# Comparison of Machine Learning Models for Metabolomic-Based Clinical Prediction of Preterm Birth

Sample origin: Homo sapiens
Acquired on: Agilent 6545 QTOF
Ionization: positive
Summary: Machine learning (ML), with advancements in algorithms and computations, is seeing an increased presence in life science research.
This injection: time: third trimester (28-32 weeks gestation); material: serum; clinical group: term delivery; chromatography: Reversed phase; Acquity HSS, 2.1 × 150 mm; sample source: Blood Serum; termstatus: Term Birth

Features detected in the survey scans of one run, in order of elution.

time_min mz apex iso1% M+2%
9.86 737.500 8.0e2 - -
9.87 523.848 3.8e2 - -
9.88 673.422 9.4e2 - -
9.88 471.288 6.4e2 77 -
9.88 529.381 3.7e2 88 -
9.88 456.612 7.0e2 - -
9.88 670.945 6.4e2 - -
9.89 92.503 3.8e2 - -
9.90 673.924 6.5e2 51 -
9.90 549.336 4.4e2 92 -
9.90 140.952 3.8e2 - -
9.91 339.213 1.6e3 20 -
9.91 501.332 7.7e2 64 -
9.91 510.347 1.5e3 36 -
9.92 671.447 5.4e2 - -
9.93 652.412 4.9e2 - -
9.93 381.224 4.8e2 - -
9.93 498.344 3.9e2 - -
9.94 649.433 7.2e2 - -
9.94 441.937 4.7e2 - -
9.95 315.195 1.2e3 - -
9.95 218.106 7.2e2 - -
9.95 197.593 6.5e2 - -
9.95 507.368 5.4e2 - -
9.95 317.208 4.4e2 - -
9.95 351.214 4.0e2 - -
9.95 367.243 4.0e2 - -
9.95 177.080 4.7e2 - -
9.95 186.981 4.1e2 - -
9.96 274.180 1.3e3 - -
9.96 718.529 1.2e3 35 -
9.96 648.932 9.7e2 - -
9.96 400.125 8.2e2 - -
9.96 349.168 7.7e2 55 -
9.96 107.966 4.2e2 - -
9.96 236.095 3.9e2 - -
9.96 332.138 6.8e2 - -
9.96 408.121 6.3e2 - -
9.96 484.383 5.4e2 - -
9.96 368.218 5.1e2 - -
9.97 161.096 2.4e3 - -
9.97 194.593 2.1e3 27 -
9.97 328.179 1.7e3 43 -
9.97 449.148 1.7e3 24 -
9.97 421.745 6.8e2 55 -
9.97 165.075 5.6e2 - -
9.97 221.116 5.3e2 - -
9.97 568.336 3.8e2 - -
9.97 370.258 2.0e3 26 -
9.97 206.101 1.9e3 30 -
9.97 332.221 1.6e3 23 -
9.97 651.410 1.5e3 69 -
9.97 670.315 9.5e2 41 -
9.97 209.117 8.2e2 - -
9.97 253.143 5.4e2 - -
9.97 237.111 5.4e2 - -
9.97 639.384 4.7e2 - -
9.97 485.355 3.8e2 - -
9.97 957.630 3.7e2 - -
9.98 215.106 2.0e3 33 -
9.98 249.184 1.7e3 - -
9.98 627.420 9.8e2 - -
9.98 269.138 8.3e2 - -
9.98 165.054 6.6e2 - -
9.98 203.107 5.3e2 - -
9.98 297.240 4.4e2 - -
9.98 479.822 4.3e2 - -
9.98 332.191 7.3e2 - -
9.98 546.355 6.2e2 - -
9.98 363.156 5.0e2 - -
9.98 534.661 4.0e2 - -
9.99 70.991 9.6e2 - -
9.99 157.083 6.6e2 - -
9.99 479.319 7.1e2 - -
9.99 649.935 3.8e2 - -
10.00 69.994 1.9e3 - -
10.00 437.211 5.1e2 - -
10.00 518.669 3.9e2 - -
10.00 533.009 3.7e2 - -
10.01 540.321 6.5e2 - -
10.01 629.898 1.4e3 39 -
10.01 626.919 1.3e3 - -
10.01 570.354 4.9e2 - -
10.02 373.237 9.1e2 - -
10.02 441.937 3.8e2 - -
10.02 246.623 8.2e2 - -
10.03 629.396 2.3e3 - -
10.03 488.334 1.7e3 - -
10.03 495.292 1.0e3 - -
10.03 627.921 4.6e2 - -
10.03 503.993 3.8e2 - -
10.04 476.274 2.0e3 20 -
10.04 443.183 4.5e2 - -
10.04 674.503 1.2e3 - -
10.04 519.985 5.6e2 - -
10.05 305.208 6.2e2 - -
10.05 269.208 4.5e2 - -
10.06 429.142 5.7e2 - -
10.06 327.192 1.1e3 - -
10.06 261.182 4.4e2 - -
10.07 491.313 9.9e2 - -
10.07 463.341 4.0e2 - -
10.07 605.407 9.9e2 45 -
10.07 457.306 8.2e2 - -
10.07 339.191 4.4e2 - -
10.08 505.310 8.2e2 64 -
10.08 91.008 8.1e2 - -
10.09 604.906 1.7e3 26 -
10.09 596.390 4.6e2 - -
10.09 457.808 4.3e2 - -
10.09 202.591 4.2e2 - -
10.09 92.504 4.0e2 - -
10.09 503.658 5.0e2 - -
10.10 675.506 4.4e2 - -
10.11 913.604 8.1e2 - -
10.11 490.970 4.6e2 - -
10.12 297.146 1.7e3 - -
10.12 268.649 7.9e2 - -
10.12 269.643 4.1e2 - -
10.12 595.256 7.3e2 39 -
10.12 523.297 4.4e2 - -
10.13 580.291 1.0e3 - -
10.13 603.298 8.8e2 - -
10.13 991.668 8.6e2 50 -
10.13 576.279 7.2e2 - -
10.13 298.145 6.9e2 - -
10.13 618.246 5.3e2 - -
10.13 489.317 3.9e2 - -
10.13 522.796 3.9e2 - -
10.13 914.607 3.8e2 - -
10.13 586.308 1.4e3 22 -
10.13 296.146 8.4e2 - -
10.13 295.644 8.3e2 - -
10.13 524.299 6.9e2 62 -
10.13 534.293 6.5e2 - -
10.13 583.896 5.1e2 - -
10.13 765.988 4.4e2 98 -
10.13 597.280 4.0e2 - -
10.13 275.633 3.8e2 - -
10.14 297.648 6.6e2 - -
10.14 276.632 5.4e2 - -
10.14 526.303 4.4e2 - -
10.14 516.315 4.6e2 - -
10.15 140.068 1.8e3 - -
10.15 267.172 1.6e3 - -
10.16 583.394 1.2e3 - -
10.16 292.654 9.2e2 43 -
10.16 98.984 6.8e2 - -
10.16 488.983 4.8e2 - -
10.16 312.229 4.1e2 - -
10.16 445.312 7.8e2 - -
10.16 724.458 4.5e2 76 -
10.17 582.893 1.9e3 - -
10.17 574.379 5.0e2 65 -
10.17 329.207 5.0e2 - -
10.17 400.377 4.0e2 - -
10.18 869.578 1.2e3 43 -
10.18 630.477 1.0e3 - -
10.18 702.443 6.6e2 - -
10.18 435.293 5.9e2 55 -
10.19 864.623 3.8e2 - -
10.19 314.341 3.9e2 - -
10.19 700.467 3.8e2 - -
10.20 475.960 8.8e2 - -
10.20 490.635 6.1e2 - -
10.20 474.307 5.6e2 - -
10.20 631.480 4.7e2 - -
10.22 369.099 6.8e2 - -
10.22 444.308 1.1e3 - -
10.22 476.294 6.4e2 - -
10.22 371.095 3.9e2 - -
10.23 343.223 9.9e2 - -
10.23 702.945 5.7e2 - -
10.23 554.009 4.6e2 - -
10.23 552.869 3.7e2 - -
10.24 319.223 1.2e3 - -
10.24 699.965 4.9e2 - -
10.26 561.381 1.5e3 39 -
10.26 544.336 8.3e2 - -
10.26 280.654 7.0e2 - -
10.27 564.360 8.5e2 - -
10.27 345.166 6.9e2 - -
10.27 474.642 3.9e2 - -
10.27 461.618 4.9e2 - -
10.28 680.431 1.2e3 67 -
10.28 421.793 1.9e3 44 -
10.28 677.952 7.6e2 - -
10.28 552.364 7.2e2 - -
10.28 558.402 4.4e2 - -
10.29 424.773 2.3e3 27 -
10.29 287.198 4.9e2 - -
10.29 552.691 4.3e2 - -
10.29 461.284 7.6e2 - -
10.29 243.135 5.2e2 - -
10.29 681.434 4.3e2 - -
10.30 825.552 1.7e3 40 -
10.30 204.138 8.5e2 - -
10.31 459.632 3.9e2 - -
10.32 536.388 5.0e2 - -
10.32 678.454 5.4e2 - -
